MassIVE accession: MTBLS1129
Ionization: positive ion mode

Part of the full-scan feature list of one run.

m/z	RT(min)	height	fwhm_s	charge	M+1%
624.474	2.68	1.0e4	2	-	-
624.187	2.68	9.4e3	2	-	-
728.551	2.68	8.2e3	2	-	-
272.936	2.68	8.1e3	4	-	-
272.186	2.69	2.0e4	2	1	13
377.145	2.69	1.2e4	2	-	-
543.615	2.69	1.6e4	2	3	80
147.091	2.69	1.4e4	4	-	-
215.125	2.69	1.0e4	4	-	-
695.224	2.69	6.9e3	2	-	-
695.367	2.69	6.6e3	2	-	-
810.924	2.69	6.4e3	2	-	-
695.081	2.69	5.5e3	2	-	-
617.362	2.70	5.7e3	2	1	38
777.633	2.70	5.1e4	2	2	150
766.360	2.70	1.5e4	3	-	-
787.118	2.70	8.3e3	2	2	146
630.100	2.70	7.3e3	2	-	-
630.300	2.70	6.9e3	2	-	-
330.202	2.70	5.7e3	2	-	-
759.170	2.71	6.4e4	3	1	2
759.373	2.71	4.3e4	2	-	-
948.461	2.71	3.9e4	2	1	13
948.209	2.71	3.2e4	2	2	97
758.573	2.71	3.1e4	2	1	69
766.563	2.71	1.8e4	3	-	-
948.962	2.71	1.8e4	3	-	-
766.762	2.71	1.5e4	2	-	-
787.372	2.71	1.4e4	2	2	53
947.962	2.71	1.3e4	2	-	-
759.770	2.71	8.4e3	3	-	-
957.949	2.71	7.9e3	2	-	-
957.698	2.71	6.2e3	2	2	108
766.960	2.71	9.6e3	3	-	-
766.166	2.71	6.0e3	2	-	-
279.092	2.72	7.8e3	36	-	-
541.226	2.72	5.6e3	2	-	-
511.758	2.72	6.0e3	2	-	-
736.365	2.73	8.0e3	2	-	-
735.962	2.73	8.0e3	2	-	-
405.170	2.73	7.7e3	2	-	-
736.566	2.73	5.8e3	2	-	-
425.187	2.73	5.8e3	2	1	22
610.699	2.74	1.3e4	2	3	100
736.163	2.74	8.8e3	3	-	-
458.278	2.74	8.1e3	2	2	55
458.526	2.74	7.2e3	3	-	-
255.945	2.74	1.4e4	5	-	-
478.240	2.74	1.1e4	2	2	58
239.966	2.74	7.7e3	7	-	-
278.116	2.75	3.7e4	2	-	-
415.253	2.75	2.4e4	2	1	18
441.182	2.75	1.6e4	2	1	18
538.783	2.75	1.1e4	2	-	-
538.531	2.75	9.1e3	2	2	75
453.207	2.75	6.8e3	2	-	-
599.389	2.76	4.4e4	2	1	27
300.199	2.76	2.0e4	2	2	35
263.138	2.76	8.2e3	2	-	-
360.238	2.76	6.1e3	2	-	-
343.129	2.77	9.9e3	2	-	-
509.468	2.77	6.8e3	3	-	-
118.121	2.77	6.7e3	20	-	-
509.266	2.78	1.1e4	2	-	-
509.063	2.78	7.3e3	3	-	-
397.228	2.78	6.3e3	3	2	47
441.790	2.79	8.2e3	2	2	51
231.904	2.79	5.8e3	3	-	-
245.135	2.80	5.7e3	2	-	-
82.014	2.81	6.0e3	124	-	-
578.305	2.82	1.4e4	2	3	94
433.980	2.82	8.6e3	2	2	49
434.236	2.82	7.4e3	2	-	-
420.575	2.82	6.4e3	2	3	69
441.161	2.82	6.2e3	3	-	-
255.942	2.83	1.4e4	13	-	-
459.277	2.84	1.4e4	2	-	-
497.234	2.84	5.6e3	2	-	-
565.606	2.87	2.9e4	2	3	87
469.501	2.87	1.0e4	2	2	64
393.200	2.88	3.3e4	2	2	41
393.452	2.88	2.7e4	2	-	-
523.934	2.88	1.6e4	2	3	94
520.803	2.88	1.6e4	2	1	20
469.752	2.88	1.1e4	2	-	-
123.040	2.89	1.4e4	124	-	-
231.907	2.89	5.5e3	2	-	-
112.977	2.89	1.2e4	127	-	-
525.286	2.91	5.4e4	2	1	20
503.307	2.91	9.0e3	2	-	-
120.043	2.92	5.7e3	2	-	-
572.815	2.93	6.2e3	2	2	57
532.619	2.93	5.6e3	2	3	87
273.955	2.94	5.9e3	2	-	-
272.933	2.94	8.6e3	28	-	-
239.966	2.95	8.0e3	67	1	20
273.951	2.96	5.6e3	5	-	-
569.313	2.97	3.8e4	2	1	21
231.907	2.97	6.0e3	2	-	-
547.332	2.97	5.4e3	2	1	33
564.358	2.98	6.4e4	2	1	22
276.126	2.98	6.1e3	2	-	-
377.182	2.98	3.1e4	2	1	16
463.162	2.99	1.6e4	2	1	16
612.331	2.99	8.5e3	2	1	27
459.482	2.99	6.2e3	2	2	29
459.228	2.99	6.0e3	2	2	59
265.223	3.00	1.5e4	2	2	38
183.183	3.00	6.1e3	2	-	-
514.483	3.01	7.8e3	2	-	-
514.686	3.01	5.6e3	2	-	-
316.054	3.02	2.2e4	2	-	-
198.939	3.02	1.9e4	1	-	-
188.919	3.02	1.6e4	1	-	-
318.878	3.02	1.4e4	2	-	-
194.153	3.02	1.2e4	111	-	-
231.909	3.02	1.2e4	5	-	-
151.034	3.02	1.1e4	29	-	-
273.955	3.02	1.0e4	5	-	-
280.096	3.02	8.4e3	1	-	-
255.945	3.03	1.5e4	6	-	-
608.385	3.03	4.6e4	2	1	22
613.340	3.03	2.1e4	2	1	26
626.846	3.03	1.0e4	2	-	-
626.592	3.03	8.5e3	2	2	116
689.115	3.06	6.0e4	2	2	129
689.869	3.06	3.8e4	2	-	-
552.298	3.06	2.8e4	2	-	-
559.289	3.06	2.6e4	2	-	-
559.484	3.06	1.9e4	2	-	-
559.087	3.06	1.6e4	3	-	-
459.915	3.06	1.5e4	2	3	42
918.479	3.06	1.2e4	2	3	142
631.824	3.06	8.9e3	2	-	-
525.677	3.06	6.6e3	2	-	-
708.336	3.06	6.1e3	2	2	51
566.875	3.06	5.6e3	3	-	-
656.593	3.07	1.6e4	2	2	40
698.601	3.07	1.3e4	1	2	138
559.688	3.07	1.1e4	2	-	-
656.344	3.07	1.0e4	2	2	112
459.745	3.07	8.7e3	2	3	112
525.474	3.07	7.8e3	2	-	-
466.243	3.07	6.3e3	3	3	57
631.571	3.07	6.0e3	2	2	113
931.457	3.07	5.9e3	2	3	88
466.075	3.07	5.8e3	2	3	106
525.276	3.07	5.5e3	3	-	-
246.042	3.08	1.8e4	2	-	-
698.854	3.08	1.6e4	2	2	62
159.012	3.08	1.3e4	2	-	-
334.975	3.08	1.2e4	3	1	16
197.172	3.08	1.1e4	207	-	-
251.023	3.08	3.1e4	2	1	8
205.017	3.08	1.8e4	2	-	-
200.038	3.08	1.2e4	2	-	-
123.525	3.08	1.1e4	2	-	-
264.055	3.08	1.1e4	2	-	-
177.022	3.08	1.1e4	2	-	-
371.081	3.08	6.7e3	1	-	-
336.166	3.09	3.4e4	2	1	25
652.408	3.09	2.6e4	2	-	-
657.362	3.09	1.4e4	2	-	-
556.986	3.09	5.4e3	2	-	-
698.109	3.10	5.8e3	2	-	-
843.625	3.10	5.5e3	2	-	-
697.909	3.10	5.5e3	2	-	-
505.591	3.10	7.8e3	2	3	77
411.170	3.10	7.8e3	2	-	-
243.206	3.11	1.7e4	2	1	13
184.002	3.13	1.4e4	121	-	-
701.386	3.14	7.3e3	2	1	32
696.435	3.14	1.6e4	2	1	33
273.166	3.14	1.5e4	3	-	-
229.139	3.15	1.4e4	7	-	-
713.681	3.15	1.0e4	2	3	118
217.107	3.15	8.2e3	3	-	-
268.063	3.15	5.5e3	3	-	-
239.088	3.16	3.9e4	3	1	9
260.185	3.16	1.5e4	2	-	-
156.041	3.16	9.5e3	128	-	-
142.976	3.17	3.2e4	102	-	-
204.105	3.17	1.0e4	2	-	-
241.105	3.18	2.2e4	2	-	-
740.462	3.19	1.0e4	2	1	41
370.735	3.19	5.7e3	2	-	-
745.415	3.19	5.4e3	3	-	-
286.227	3.21	6.7e4	2	2	33
430.243	3.21	4.5e4	2	1	20
255.945	3.21	1.3e4	20	-	-
272.933	3.22	8.3e3	14	-	-
188.069	3.22	5.4e3	4	-	-
588.918	3.22	5.9e3	2	-	-
588.521	3.23	1.2e4	2	-	-
588.720	3.23	1.1e4	2	-	-
735.397	3.23	1.1e4	2	2	50
735.146	3.23	6.3e3	2	2	117
784.487	3.23	7.7e3	2	1	40
392.747	3.23	6.8e3	2	-	-
588.318	3.23	6.6e3	2	-	-
401.263	3.23	5.8e3	2	-	-
579.968	3.25	2.1e4	2	3	77
696.362	3.25	1.8e4	2	-	-
695.962	3.26	4.6e4	2	1	4
695.761	3.26	4.5e4	2	1	7
696.165	3.26	3.4e4	2	-	-
695.560	3.26	2.3e4	2	1	37
580.135	3.26	2.3e4	2	-	-
869.444	3.26	1.1e4	2	2	81
869.699	3.26	1.1e4	2	-	-
703.570	3.26	9.3e3	11	-	-
580.471	3.26	8.8e3	2	-	-
622.346	3.26	7.6e3	2	2	59
703.355	3.26	6.1e3	2	-	-
259.203	3.26	2.3e4	3	-	-
203.063	3.26	1.1e4	4	1	15
579.806	3.26	1.0e4	3	-	-
231.907	3.27	6.2e3	2	-	-
414.763	3.27	7.2e3	2	-	-
828.514	3.27	7.1e3	2	-	-
423.276	3.28	7.6e3	2	2	44
553.778	3.28	1.4e4	3	-	-
553.529	3.28	1.2e4	2	2	71
737.700	3.28	6.1e3	2	3	109
299.109	3.30	2.7e4	2	1	12
406.653	3.31	7.1e3	2	2	44
744.863	3.31	4.8e4	4	-	-
819.352	3.31	3.8e4	4	-	-
745.052	3.31	2.7e4	2	-	-
910.278	3.31	2.3e4	4	-	-
909.718	3.31	2.1e4	5	3	185
819.551	3.31	1.4e4	4	-	-
445.288	3.31	1.1e4	2	2	38
683.042	3.31	1.0e4	2	-	-
910.611	3.31	5.4e3	4	-	-
744.683	3.32	6.9e4	3	-	-
819.153	3.32	6.1e4	3	-	-
909.944	3.32	4.1e4	4	-	-
909.833	3.32	3.5e4	4	3	100
682.711	3.32	2.7e4	3	-	-
822.846	3.32	8.6e3	3	-	-
914.155	3.32	7.4e3	3	3	83
914.267	3.32	7.1e3	4	-	-
823.047	3.32	6.8e3	4	-	-
914.041	3.32	6.0e3	2	3	99
819.048	3.32	5.7e4	4	-	-
682.878	3.32	2.2e4	3	-	-
705.560	3.32	2.1e4	3	-	-
285.131	3.32	1.5e4	2	-	-
712.228	3.32	8.6e3	2	-	-
767.011	3.32	6.5e3	2	-	-
869.815	3.32	5.8e3	2	-	-
725.014	3.32	5.7e3	2	-	-
845.965	3.33	5.8e4	2	-	-
846.272	3.33	4.1e4	3	-	-
651.059	3.33	3.5e4	3	-	-
185.114	3.33	3.2e4	2	1	8
939.742	3.33	2.6e4	5	-	-
651.205	3.33	2.1e4	2	-	-
766.855	3.33	1.3e4	3	-	-
830.428	3.33	1.1e4	3	-	-
830.675	3.33	1.1e4	3	-	-
712.086	3.33	1.1e4	4	-	-
849.961	3.33	8.2e3	4	-	-
944.178	3.33	6.7e3	4	-	-
996.502	3.33	5.8e3	5	-	-
713.950	3.33	5.5e3	2	-	-
846.070	3.33	6.1e4	5	-	-
939.856	3.33	3.1e4	4	-	-
846.369	3.33	2.6e4	3	-	-
846.470	3.33	1.5e4	3	-	-
769.700	3.33	1.3e4	4	-	-
651.362	3.33	1.2e4	3	-	-
849.762	3.33	1.1e4	2	-	-
772.603	3.33	8.3e3	2	-	-
848.271	3.33	6.4e3	3	-	-
247.083	3.33	6.3e3	3	-	-
771.151	3.33	6.2e3	4	-	-
830.842	3.33	6.2e3	3	-	-
996.611	3.33	5.6e3	4	-	-
705.396	3.34	4.5e4	4	-	-
939.630	3.34	1.6e4	2	-	-
467.301	3.35	1.3e4	2	2	48
683.048	3.35	8.5e3	1	-	-
469.777	3.35	6.7e3	2	2	49
458.786	3.35	5.6e3	2	-	-
240.150	3.35	2.0e4	3	1	18
849.864	3.35	8.0e3	3	-	-
940.405	3.36	9.7e3	5	-	-
738.141	3.36	5.5e3	2	2	60
939.960	3.36	3.1e4	4	-	-
940.072	3.36	2.9e4	5	-	-
940.184	3.36	2.4e4	6	-	-
667.778	3.36	5.7e3	2	-	-
940.297	3.37	1.6e4	6	-	-
594.545	3.37	1.0e4	2	-	-
942.891	3.37	8.7e3	2	2	57
594.295	3.37	8.1e3	2	2	85
663.860	3.37	7.1e3	2	-	-
942.401	3.38	8.3e3	3	1	59
489.314	3.38	1.5e4	2	2	48
491.790	3.38	7.8e3	2	2	45
999.073	3.38	7.1e3	3	-	-
998.687	3.39	1.8e4	5	-	-
998.818	3.39	1.7e4	4	-	-
692.469	3.39	1.0e4	3	-	-
926.946	3.39	5.7e3	4	-	-
830.358	3.39	5.6e4	4	-	-
830.560	3.39	4.6e4	3	-	-
922.619	3.39	4.4e4	3	-	-
922.507	3.39	4.0e4	3	-	-
922.395	3.39	3.5e4	3	3	94
922.841	3.39	2.4e4	3	-	-
830.760	3.39	2.2e4	4	-	-
922.952	3.39	1.7e4	3	-	-
830.858	3.39	1.5e4	3	-	-
834.254	3.39	8.6e3	3	-	-
926.722	3.39	7.1e3	3	-	-
926.833	3.39	6.9e3	3	-	-
426.566	3.40	6.7e4	2	-	-
411.193	3.40	6.7e4	2	1	17
426.672	3.40	6.6e4	2	-	-
427.560	3.40	4.4e4	2	-	-
427.666	3.40	2.8e4	2	-	-
509.139	3.40	2.7e4	2	1	23
377.185	3.40	2.4e4	2	1	16
692.134	3.40	2.0e4	4	-	-
126.127	3.40	1.9e4	2	-	-
447.387	3.40	1.8e4	2	-	-
526.132	3.40	1.1e4	2	-	-
389.211	3.40	9.9e3	2	-	-
429.394	3.40	7.2e3	1	-	-
451.167	3.40	6.0e3	3	-	-
830.456	3.41	5.0e4	4	-	-
463.143	3.41	2.1e4	3	1	17
855.377	3.41	1.6e4	2	1	40
692.300	3.41	1.5e4	4	-	-
427.767	3.41	8.3e3	1	-	-
511.329	3.42	1.5e4	2	2	50
513.804	3.42	7.6e3	2	-	-
203.063	3.43	1.3e4	3	-	-
411.173	3.45	3.9e4	2	1	14
533.342	3.45	2.0e4	2	2	55
433.152	3.45	1.1e4	2	-	-
535.817	3.45	1.0e4	2	2	49
545.644	3.46	7.0e3	2	3	93
835.227	3.47	1.0e4	2	-	-
231.907	3.47	6.4e3	4	-	-
555.352	3.47	2.1e4	2	1	19
835.002	3.47	1.9e4	3	-	-
723.865	3.47	1.6e4	3	-	-
557.831	3.47	1.1e4	2	2	49
563.119	3.47	7.1e3	2	-	-
678.688	3.47	6.7e3	4	-	-
775.428	3.48	1.9e4	3	-	-
775.571	3.48	1.6e4	3	-	-
835.153	3.48	1.3e4	3	-	-
723.937	3.48	1.2e4	3	-	-
775.715	3.48	1.0e4	3	-	-
255.942	3.48	1.1e4	2	-	-
724.005	3.48	8.9e3	3	-	-
304.247	3.48	8.7e3	2	-	-
229.139	3.48	5.4e3	4	-	-
989.475	3.49	5.6e3	2	-	-
577.367	3.50	2.2e4	2	2	48
331.210	3.50	7.6e3	4	-	-
989.619	3.50	5.9e3	2	-	-
579.843	3.50	8.9e3	2	2	56
316.055	3.52	1.9e4	1	-	-
198.939	3.52	1.6e4	1	-	-
231.908	3.52	1.1e4	15	-	-
188.918	3.52	1.1e4	1	-	-
101.949	3.52	9.9e3	2	-	-
280.096	3.52	7.5e3	3	-	-
658.153	3.52	6.8e3	2	-	-
760.578	3.52	6.4e3	13	-	-
599.380	3.53	1.9e4	2	2	60
255.945	3.53	1.3e4	35	-	-
601.857	3.53	9.2e3	1	-	-
827.852	3.53	7.3e3	5	-	-
689.878	3.53	6.5e3	5	3	131
828.049	3.53	6.5e3	2	-	-
657.549	3.53	5.5e3	2	-	-
690.047	3.53	9.3e3	3	3	66
171.150	3.54	3.6e4	2	1	8
712.050	3.55	2.2e4	2	3	124
621.391	3.55	1.8e4	2	2	59
623.870	3.55	7.4e3	2	-	-
678.569	3.56	1.2e4	2	-	-
678.774	3.56	1.1e4	2	-	-
847.958	3.56	9.8e3	2	2	65
848.212	3.56	8.3e3	2	-	-
678.371	3.56	6.3e3	2	-	-
645.881	3.57	7.1e3	2	-	-
643.405	3.58	1.7e4	2	2	59
81.520	3.59	1.2e4	100	-	-
255.942	3.59	1.1e4	3	-	-
272.933	3.60	7.8e3	12	-	-
665.418	3.60	1.6e4	2	2	65
695.882	3.60	1.4e4	2	1	32
